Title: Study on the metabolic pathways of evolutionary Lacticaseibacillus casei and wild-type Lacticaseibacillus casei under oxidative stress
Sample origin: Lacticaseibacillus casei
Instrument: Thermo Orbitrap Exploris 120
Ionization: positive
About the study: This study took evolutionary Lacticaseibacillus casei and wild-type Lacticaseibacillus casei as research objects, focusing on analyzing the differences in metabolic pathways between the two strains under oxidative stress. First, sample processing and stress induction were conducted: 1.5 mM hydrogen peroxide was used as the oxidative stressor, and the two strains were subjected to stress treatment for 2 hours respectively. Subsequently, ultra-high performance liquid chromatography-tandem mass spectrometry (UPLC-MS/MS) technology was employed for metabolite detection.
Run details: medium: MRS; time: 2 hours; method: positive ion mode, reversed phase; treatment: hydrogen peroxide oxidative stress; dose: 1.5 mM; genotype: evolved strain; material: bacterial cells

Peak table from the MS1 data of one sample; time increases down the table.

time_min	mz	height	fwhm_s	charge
3.25	556.3100	2.0e6	3	-
3.25	330.2026	1.9e6	4	-
3.25	407.1924	1.7e6	2	-
3.26	316.2120	8.4e6	2	1
3.26	360.2232	4.3e6	3	-
3.26	592.2821	3.0e6	3	2
3.26	884.0942	2.9e6	3	-
3.26	814.3956	2.2e6	3	1
3.26	712.8363	2.1e6	2	-
3.26	554.2463	2.0e6	3	-
3.26	237.6498	2.0e6	2	-
3.26	525.3039	1.9e6	1	-
3.26	373.2811	1.8e6	5	-
3.26	382.1611	1.8e6	3	-
3.26	774.3625	6.6e6	2	1
3.26	665.3147	3.6e6	2	1
3.26	775.7134	2.8e6	4	-
3.26	294.1450	2.8e6	2	-
3.26	580.2925	2.5e6	2	2
3.26	808.4179	2.4e6	3	2
3.26	295.1652	2.3e6	2	-
3.26	884.4282	2.2e6	3	-
3.26	943.4513	1.8e6	2	3
3.26	575.7729	1.8e6	3	-
3.26	846.8804	9.1e6	3	2
3.26	330.1660	8.4e6	2	1
3.26	642.3100	5.5e6	2	1
3.26	114.0914	3.8e6	2	-
3.26	848.7505	3.5e6	3	3
3.26	333.1599	2.4e6	2	-
3.26	388.2542	2.1e6	3	-
3.26	776.0477	1.9e6	2	-
3.26	197.1284	1.8e6	2	-
3.26	936.4810	1.7e6	2	-
3.27	261.1233	7.7e6	2	1
3.27	598.3200	6.1e6	2	1
3.27	468.7437	5.4e6	2	2
3.27	721.6951	4.2e6	3	3
3.27	321.6585	2.8e6	2	-
3.27	778.7189	1.7e6	3	3
3.27	229.1183	8.4e6	2	1
3.27	300.1918	7.7e6	4	1
3.27	289.6464	7.0e6	2	2
3.27	669.0052	6.4e6	3	3
3.27	418.2193	4.5e6	3	2
3.27	842.9010	4.3e6	2	2
3.27	387.2239	4.1e6	5	-
3.27	433.7403	4.0e6	2	2
3.27	769.7184	2.4e6	3	-
3.27	504.2436	2.4e6	1	-
3.27	322.6663	2.3e6	2	-
3.27	782.8662	2.3e6	3	2
3.27	415.2188	2.2e6	5	-
3.27	568.3098	2.2e6	2	-
3.27	883.7600	2.0e6	3	-
3.27	211.1077	1.8e6	2	-
3.27	682.3222	1.7e6	3	2
3.28	500.2408	8.3e6	2	2
3.28	770.0489	5.7e6	3	3
3.28	385.7297	5.0e6	2	2
3.28	637.3230	3.2e6	3	3
3.28	399.2359	2.7e6	2	-
3.28	389.7084	2.6e6	3	2
3.28	417.2346	2.6e6	6	-
3.28	227.1390	2.5e6	2	-
3.28	353.1641	2.5e6	2	2
3.28	525.2908	2.2e6	1	2
3.28	649.9984	2.1e6	3	3
3.28	756.8761	2.1e6	3	1
3.28	712.3668	1.9e6	3	1
3.28	824.4112	9.9e6	3	3
3.28	474.2562	8.7e6	2	1
3.28	673.3523	7.1e6	2	-
3.28	778.4136	4.9e6	2	1
3.28	623.7887	4.3e6	3	2
3.28	835.4354	3.2e6	3	1
3.28	204.1231	2.6e6	2	-
3.28	472.2765	2.3e6	3	-
3.29	265.1546	6.2e6	2	-
3.29	602.3109	4.6e6	1	3
3.29	385.2448	4.2e6	3	1
3.29	191.6261	2.8e6	3	-
3.29	596.3406	2.3e6	2	-
3.29	667.8400	2.2e6	3	2
3.29	116.0706	2.2e6	11	-
3.29	663.6732	1.7e6	3	3
3.29	187.1441	1.3e7	3	2
3.29	639.3282	1.2e7	2	2
3.29	440.2324	1.1e7	2	2
3.29	879.4588	7.2e6	2	1
3.29	551.7806	7.0e6	3	2
3.29	332.2182	4.4e6	2	-
3.29	470.2976	3.0e6	2	-
3.29	553.3019	2.4e6	2	-
3.29	368.7030	2.1e6	2	-
3.29	514.2566	2.0e6	2	2
3.29	260.1970	1.8e6	2	-
3.30	316.2232	8.7e6	2	1
3.30	345.2134	8.1e6	3	1
3.30	874.4534	6.3e6	3	2
